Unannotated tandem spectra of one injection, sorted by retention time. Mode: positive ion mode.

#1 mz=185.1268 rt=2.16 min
<185.1250, 100.0> / <112.1122, 16.7> / <157.1367, 11.6> / <112.0955, 6.9> / <116.9508, 6.9> / <168.0460, 4.9> / <121.0605, 4.7>

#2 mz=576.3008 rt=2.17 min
<314.1673, 100.0> / <266.1199, 82.9> / <235.1199, 75.5> / <217.1161, 62.2> / <315.1751, 40.2> / <576.3003, 39.5> / <155.0921, 25.4> / <500.2341, 24.3> / <363.1806, 23.7> / <249.0963, 22.7> / <218.1248, 21.1> / <345.1729, 14.0> / <391.1769, 13.9> / <207.1196, 13.7> / <428.2160, 13.1> / <183.1444, 12.1> / <546.3279, 11.6> / <573.3217, 11.5> / <297.1620, 10.9> / <328.1356, 10.8> / <574.2932, 10.5> / <195.1141, 10.1>

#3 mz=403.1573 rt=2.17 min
<403.1579, 100.0> / <136.0633, 64.0> / <227.1053, 35.1> / <244.1255, 32.4> / <239.1017, 29.3> / <213.0641, 27.0> / <162.0923, 25.7> / <271.0643, 23.9> / <245.1323, 20.3> / <247.1397, 20.3> / <269.1358, 20.3> / <147.0773, 19.8> / <248.1050, 19.4> / <240.0869, 15.8> / <316.1755, 15.8> / <267.9160, 15.3> / <297.7903, 14.9> / <319.2053, 13.1> / <342.2000, 12.2> / <401.2375, 12.2> / <304.1367, 10.4> / <358.1777, 5.0>

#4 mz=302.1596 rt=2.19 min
<130.0504, 100.0> / <244.1239, 80.0> / <197.1236, 62.5> / <147.0786, 53.3> / <227.1028, 52.3> / <233.1282, 50.8> / <169.1243, 47.7> / <107.0708, 39.5> / <129.0675, 39.5> / <84.0440, 36.4> / <179.1099, 31.3> / <131.0530, 30.8> / <134.0629, 30.8> / <215.1118, 30.2> / <86.0978, 29.7> / <103.0579, 29.7> / <236.1051, 28.7> / <85.0523, 28.2> / <115.0841, 26.7> / <99.0615, 25.6> / <198.1219, 25.6> / <133.0831, 24.6>

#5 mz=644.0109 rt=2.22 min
<644.0103, 100.0> / <314.1805, 38.9> / <269.1087, 34.8> / <241.1052, 24.2> / <252.0799, 24.2> / <258.1064, 22.9> / <218.1209, 22.5> / <463.2319, 21.5> / <235.1195, 19.1> / <276.0146, 18.8> / <380.6764, 18.1> / <297.1610, 17.7> / <208.1152, 17.1> / <364.1753, 17.1> / <631.2796, 16.7> / <641.8370, 16.7> / <642.3132, 16.7> / <315.1250, 16.4> / <374.1414, 16.4> / <276.1062, 16.0> / <269.0329, 15.7> / <266.0922, 15.4>

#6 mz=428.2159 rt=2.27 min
<217.1166, 100.0> / <269.1068, 84.0> / <314.1694, 47.0> / <266.1248, 35.4> / <252.0769, 34.1> / <110.0700, 30.9> / <235.1218, 30.3> / <181.0945, 25.5> / <241.1146, 25.5> / <199.1043, 25.4> / <270.1059, 22.6> / <101.0672, 22.3> / <183.1524, 21.9> / <196.0879, 21.2> / <363.1773, 20.8> / <397.1640, 19.8> / <208.1046, 19.1> / <397.1768, 18.9> / <324.6591, 17.4> / <302.1487, 17.0> / <242.1164, 15.6> / <366.1705, 14.9>

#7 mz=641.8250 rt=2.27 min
<314.1680, 100.0> / <217.1196, 82.0> / <397.1746, 50.1> / <235.1136, 27.4> / <363.1675, 26.5> / <315.1725, 25.0> / <269.1049, 21.1> / <294.1168, 18.3> / <252.0742, 17.0> / <266.1267, 15.0> / <241.1109, 13.4> / <573.3210, 12.8> / <276.1607, 12.0> / <253.0840, 11.5> / <325.1560, 11.5> / <379.1563, 11.0> / <322.1679, 10.7> / <391.1842, 10.2> / <101.0667, 9.9> / <380.1701, 9.9> / <398.1582, 9.9> / <328.6792, 9.8>

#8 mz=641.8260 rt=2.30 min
<314.1717, 100.0> / <217.1172, 63.0> / <235.1164, 57.0> / <397.1740, 50.6> / <641.8283, 34.8> / <380.1505, 27.9> / <269.1214, 27.3> / <189.9986, 25.1> / <314.1263, 24.2> / <315.1604, 23.6> / <276.1032, 21.5> / <302.1685, 19.1> / <380.1172, 18.8> / <398.1586, 18.5> / <271.1090, 18.2> / <268.1590, 17.9> / <270.1171, 17.3> / <175.1062, 16.7> / <300.1083, 16.4> / <298.1712, 15.5> / <214.1234, 14.8> / <573.2965, 14.8>

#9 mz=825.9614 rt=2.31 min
<825.9639, 100.0> / <469.9213, 15.5> / <450.1963, 10.8> / <374.9251, 10.4> / <377.9207, 9.3> / <771.3278, 9.0> / <331.1863, 8.9> / <435.2347, 8.3> / <298.9023, 8.0> / <789.9841, 8.0> / <428.1649, 7.9> / <644.0100, 7.7> / <411.9278, 7.6> / <822.3915, 7.4> / <337.8915, 7.3> / <644.9965, 7.2> / <822.0391, 7.2> / <471.9022, 7.0> / <236.9613, 6.9> / <695.9300, 6.9> / <260.1036, 6.7> / <433.9405, 6.7>

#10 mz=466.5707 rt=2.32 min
<166.0515, 100.0> / <265.1186, 24.7> / <266.1243, 21.1> / <235.1147, 14.3> / <110.0701, 9.3> / <296.1579, 7.7> / <395.2271, 7.4> / <363.1848, 7.2> / <167.0561, 7.2> / <181.0997, 7.2> / <249.0983, 6.7> / <75.0249, 6.2> / <279.1503, 6.0> / <345.1718, 5.5> / <149.0273, 5.5> / <346.1544, 5.4> / <183.1497, 5.1> / <276.1130, 4.9> / <101.0670, 4.8> / <367.2395, 4.2>

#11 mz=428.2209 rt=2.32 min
<269.1074, 100.0> / <199.1097, 57.2> / <397.1549, 55.3> / <140.0662, 45.1> / <235.1149, 36.0> / <300.1470, 33.0> / <314.1651, 31.4> / <371.6657, 31.1> / <343.1117, 27.7> / <270.1459, 26.9> / <249.0827, 25.0> / <104.0512, 24.2> / <345.1883, 24.2> / <244.1291, 23.9> / <426.1411, 21.6> / <267.1293, 21.2> / <183.1235, 20.8> / <203.0886, 20.8> / <266.1327, 20.8> / <396.1556, 20.8> / <102.0551, 20.5> / <213.1267, 20.5>

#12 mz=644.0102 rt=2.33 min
<644.0114, 100.0> / <314.1680, 92.1> / <270.1107, 26.9> / <397.1678, 23.8> / <383.1707, 22.8> / <284.1310, 22.4> / <315.1698, 21.7> / <126.0578, 20.7> / <561.2706, 19.7> / <225.0728, 19.3> / <339.2005, 17.6> / <530.2155, 17.6> / <296.1254, 17.2> / <212.1472, 16.9> / <306.1395, 16.9> / <474.2348, 16.6> / <226.1124, 15.5> / <331.1631, 14.8> / <264.2080, 14.5> / <473.2242, 14.5> / <204.0728, 13.8> / <241.1048, 13.8>

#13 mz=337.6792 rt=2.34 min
<244.1289, 100.0> / <171.1109, 54.6> / <143.1170, 29.2> / <233.1261, 24.0> / <245.1331, 19.0> / <227.0968, 11.5> / <144.1201, 11.1> / <261.1201, 11.0> / <244.0882, 9.1> / <234.1290, 8.7> / <269.1628, 5.8> / <147.0737, 5.6>

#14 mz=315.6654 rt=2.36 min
<272.1314, 100.0> / <240.1349, 82.9> / <229.1551, 76.2> / <84.0433, 70.3> / <211.1435, 66.8> / <130.0478, 62.6> / <227.1044, 58.7> / <222.1164, 52.8> / <102.0538, 52.4> / <147.0756, 40.6> / <217.1162, 38.5> / <304.1541, 36.0> / <186.1242, 33.2> / <263.1401, 32.2> / <244.1168, 31.1> / <183.1518, 30.4> / <310.2093, 29.7> / <129.1106, 27.3> / <120.0683, 26.9> / <249.1552, 24.8> / <255.1014, 24.5> / <258.1579, 24.1>

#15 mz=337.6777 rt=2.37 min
<244.1289, 100.0> / <143.1193, 33.6> / <171.1159, 26.4> / <233.1355, 17.8> / <147.0740, 16.8> / <143.1019, 15.6> / <156.0852, 15.6> / <311.0711, 15.6> / <100.0795, 13.4> / <120.0877, 12.8> / <245.1238, 12.2> / <227.1049, 10.8> / <247.1359, 10.8> / <104.8477, 10.4> / <169.0957, 9.4> / <309.1931, 9.4> / <176.1019, 9.2> / <259.1077, 9.0> / <110.0697, 8.8> / <189.0801, 8.8> / <261.1159, 8.8> / <295.1137, 8.8>

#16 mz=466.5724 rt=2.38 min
<166.0522, 100.0> / <266.1261, 43.9> / <265.1226, 37.6> / <249.0937, 34.3> / <296.1545, 34.1> / <235.1185, 31.9> / <166.0288, 31.6> / <168.0514, 28.3> / <285.1102, 27.0> / <395.2210, 24.0> / <102.0577, 22.6> / <217.1162, 20.4> / <239.1238, 19.9> / <104.0548, 18.8> / <363.1683, 18.5> / <211.1393, 18.3> / <167.1163, 18.0> / <181.0976, 18.0> / <278.1384, 16.9> / <321.2047, 16.9> / <195.1065, 16.6> / <208.1128, 16.6>

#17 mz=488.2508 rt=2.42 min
<488.2527, 100.0> / <245.1296, 31.5> / <244.1273, 31.0> / <217.1173, 30.2> / <234.1103, 21.4> / <261.1528, 19.9> / <304.1401, 18.9> / <181.0951, 17.8> / <318.1675, 17.6> / <341.1853, 17.6> / <398.2337, 17.6> / <342.1856, 16.8> / <200.1411, 16.5> / <273.1370, 16.0> / <205.1168, 15.5> / <229.1442, 14.7> / <474.2177, 14.5> / <304.0769, 14.2> / <241.0875, 13.7> / <364.1904, 13.7> / <219.1214, 13.4> / <235.0619, 13.4>

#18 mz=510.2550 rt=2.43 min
<166.0533, 100.0> / <269.1057, 41.3> / <167.0592, 28.3> / <213.1247, 25.2> / <391.1587, 15.4> / <217.1179, 15.1> / <235.1058, 14.7> / <168.0464, 13.4> / <167.1167, 12.8> / <474.1956, 12.5> / <496.2918, 12.3> / <236.1301, 11.8> / <183.1274, 11.7> / <199.1441, 11.5> / <397.1646, 11.3> / <491.2313, 11.2> / <300.0988, 11.0> / <313.1928, 11.0> / <324.6546, 11.0> / <207.1042, 10.8> / <337.6697, 10.8> / <510.2582, 10.8>

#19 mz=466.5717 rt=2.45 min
<166.0521, 100.0> / <266.1212, 26.2> / <110.0683, 24.2> / <235.1168, 18.9> / <199.1011, 17.6> / <265.1213, 15.8> / <221.1669, 13.7> / <247.1252, 13.3> / <381.1742, 13.1> / <177.0521, 12.9> / <379.1804, 12.9> / <345.1669, 12.7> / <215.1421, 12.5> / <248.1234, 12.1> / <271.1738, 11.5> / <322.1806, 11.5> / <149.0241, 11.1> / <150.0274, 10.4> / <364.1568, 9.8> / <383.1941, 9.8> / <211.1411, 9.6> / <348.0129, 9.4>

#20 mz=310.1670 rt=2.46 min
<104.0520, 100.0> / <244.1634, 62.8> / <217.1322, 15.5> / <245.1302, 13.2> / <310.1668, 11.2> / <245.1647, 10.8> / <229.0992, 8.5> / <300.1686, 6.6> / <129.1015, 6.3> / <105.0559, 5.9> / <147.1139, 5.8> / <226.1544, 5.6> / <227.1716, 4.9> / <201.1051, 4.2> / <130.0835, 4.2>

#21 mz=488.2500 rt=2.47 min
<488.2541, 100.0> / <217.1336, 53.8> / <341.1784, 47.8> / <244.1305, 45.6> / <245.1288, 33.2> / <106.0512, 23.4> / <314.1592, 23.1> / <136.0705, 22.8> / <156.0787, 20.6> / <147.0768, 19.9> / <187.1257, 19.3> / <203.0932, 17.7> / <251.1290, 17.7> / <370.1891, 17.4> / <211.1445, 17.1> / <180.1130, 16.5> / <233.1267, 16.5> / <302.1418, 16.1> / <278.1205, 15.8> / <225.1315, 15.5> / <300.1267, 15.5> / <226.1275, 15.2>

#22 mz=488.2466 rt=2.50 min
<488.2448, 100.0> / <244.1233, 37.8> / <279.1286, 37.8> / <341.1849, 33.9> / <245.1244, 28.6> / <374.2069, 22.6> / <402.1946, 22.6> / <485.2758, 22.6> / <261.1177, 20.5> / <186.1143, 20.1> / <211.1496, 20.1> / <277.1059, 19.1> / <187.1040, 18.7> / <188.1105, 18.4> / <218.1401, 18.4> / <183.1431, 17.7> / <206.0709, 17.7> / <212.1004, 17.3> / <304.1321, 17.3> / <349.1479, 17.0> / <394.1662, 17.0> / <391.1822, 16.6>

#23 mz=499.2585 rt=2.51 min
<314.1673, 100.0> / <217.1240, 74.2> / <363.1924, 42.0> / <187.1094, 27.6> / <315.1637, 27.6> / <346.1527, 24.2> / <240.1317, 23.6> / <297.1581, 22.1> / <475.2118, 21.8> / <318.1231, 20.9> / <474.2060, 20.9> / <93.0438, 19.9> / <446.2177, 19.0> / <318.1481, 18.7> / <195.0960, 18.4> / <120.0657, 17.2> / <286.1295, 17.2> / <496.2382, 16.6> / <169.1256, 16.3> / <199.1048, 16.3> / <287.0573, 16.3> / <263.1401, 15.6>

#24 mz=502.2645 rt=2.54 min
<502.2646, 100.0> / <387.1954, 55.4> / <240.1340, 37.4> / <120.0792, 30.3> / <369.1947, 25.6> / <189.9391, 21.1> / <328.1759, 18.8> / <263.1411, 18.5> / <182.0928, 18.3> / <301.1465, 17.3> / <243.1275, 16.3> / <101.0737, 15.8> / <173.0953, 14.0> / <304.1677, 14.0> / <363.1784, 14.0> / <364.1803, 13.8> / <314.1733, 13.3> / <417.1652, 13.3> / <414.2394, 12.8> / <355.1848, 12.5> / <129.1021, 12.3> / <173.1353, 12.3>

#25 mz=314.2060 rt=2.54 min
<314.2074, 100.0> / <201.1218, 63.8> / <169.1292, 39.8> / <112.1144, 36.2> / <197.1259, 25.5> / <132.1086, 20.7> / <175.1171, 20.1> / <285.0778, 16.7> / <130.0871, 16.1> / <268.2065, 16.1> / <212.1038, 14.9> / <291.1084, 14.6> / <231.0695, 14.3> / <268.1491, 14.3> / <268.9183, 13.7> / <186.1130, 13.1> / <279.1533, 11.5> / <272.1349, 10.6> / <189.1097, 10.3> / <303.1286, 8.2> / <169.1044, 4.0>

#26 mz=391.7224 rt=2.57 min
<200.1367, 100.0> / <147.0748, 50.7> / <228.1353, 49.3> / <248.1253, 20.9> / <229.1351, 19.9> / <329.0742, 15.0> / <102.0537, 14.0> / <156.0739, 12.8> / <234.1221, 12.8> / <194.1141, 12.5> / <195.0966, 12.5> / <201.1350, 12.3> / <285.0803, 12.2> / <155.1164, 12.0> / <148.0586, 11.7> / <190.9346, 10.8> / <329.0325, 10.6> / <183.1091, 10.3> / <268.1102, 10.1> / <141.1009, 9.8> / <183.0943, 9.8> / <308.2015, 9.3>

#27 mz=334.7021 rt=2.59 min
<211.1414, 100.0> / <331.1185, 77.9> / <308.1912, 63.9> / <147.0732, 51.6> / <221.1052, 34.4> / <248.1094, 32.3> / <249.1292, 32.3> / <312.1797, 31.6> / <147.0557, 30.5> / <183.1393, 30.5> / <309.1924, 27.7> / <295.1788, 26.0> / <102.0622, 25.6> / <84.0392, 24.9> / <294.1341, 24.9> / <209.1273, 23.2> / <170.0439, 22.1> / <249.1540, 22.1> / <167.0833, 21.8> / <86.0985, 19.7> / <131.0576, 19.7> / <252.1365, 19.7>

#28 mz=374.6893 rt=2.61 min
<244.1656, 100.0> / <185.0927, 67.8> / <261.0923, 54.8> / <167.0842, 48.7> / <233.0970, 46.9> / <245.1635, 46.9> / <245.1257, 45.7> / <331.1112, 34.8> / <215.0820, 30.9> / <102.0541, 30.0> / <112.0856, 29.1> / <235.0893, 27.4> / <186.0708, 26.5> / <217.1004, 24.8> / <116.0629, 24.4> / <196.1235, 22.6> / <295.0901, 21.3> / <340.1076, 21.3> / <317.1692, 20.9> / <313.1856, 20.0> / <147.0751, 19.6> / <332.9903, 19.1>

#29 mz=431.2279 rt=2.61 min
<431.2275, 100.0> / <169.0945, 48.7> / <263.1341, 43.3> / <316.1665, 23.6> / <148.0631, 21.1> / <316.1442, 14.4> / <314.2061, 12.2> / <186.1205, 11.4> / <173.1232, 10.3> / <200.1112, 10.3> / <269.1019, 9.8> / <141.0890, 9.7> / <284.1208, 9.7> / <120.0826, 9.6> / <213.1031, 9.6> / <263.0815, 9.3> / <269.1516, 9.0> / <410.2511, 9.0> / <187.0826, 8.7> / <362.1232, 8.6> / <349.1844, 8.3> / <143.1190, 8.2>

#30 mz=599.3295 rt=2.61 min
<599.3300, 100.0> / <181.0927, 17.5> / <354.2122, 10.1> / <120.0627, 9.3> / <419.1899, 9.3> / <420.1472, 9.3> / <292.1630, 8.9> / <235.1183, 8.8> / <281.0813, 8.8> / <441.1831, 8.5> / <363.1679, 8.3> / <315.1059, 8.2> / <258.0725, 7.9> / <345.1346, 7.9> / <244.0395, 7.8> / <503.2715, 7.8> / <136.0732, 7.6> / <130.0815, 7.3> / <229.1151, 7.3> / <407.0506, 7.3> / <503.1014, 7.3> / <251.1605, 7.2>

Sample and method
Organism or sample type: Staphylococcus aureus
Mass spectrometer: maXis
Study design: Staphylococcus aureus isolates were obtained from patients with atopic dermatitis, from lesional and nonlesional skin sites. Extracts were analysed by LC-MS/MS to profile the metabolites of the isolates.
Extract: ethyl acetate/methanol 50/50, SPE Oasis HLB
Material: bacterial isolate extract
Clinical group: atopic dermatitis
Study: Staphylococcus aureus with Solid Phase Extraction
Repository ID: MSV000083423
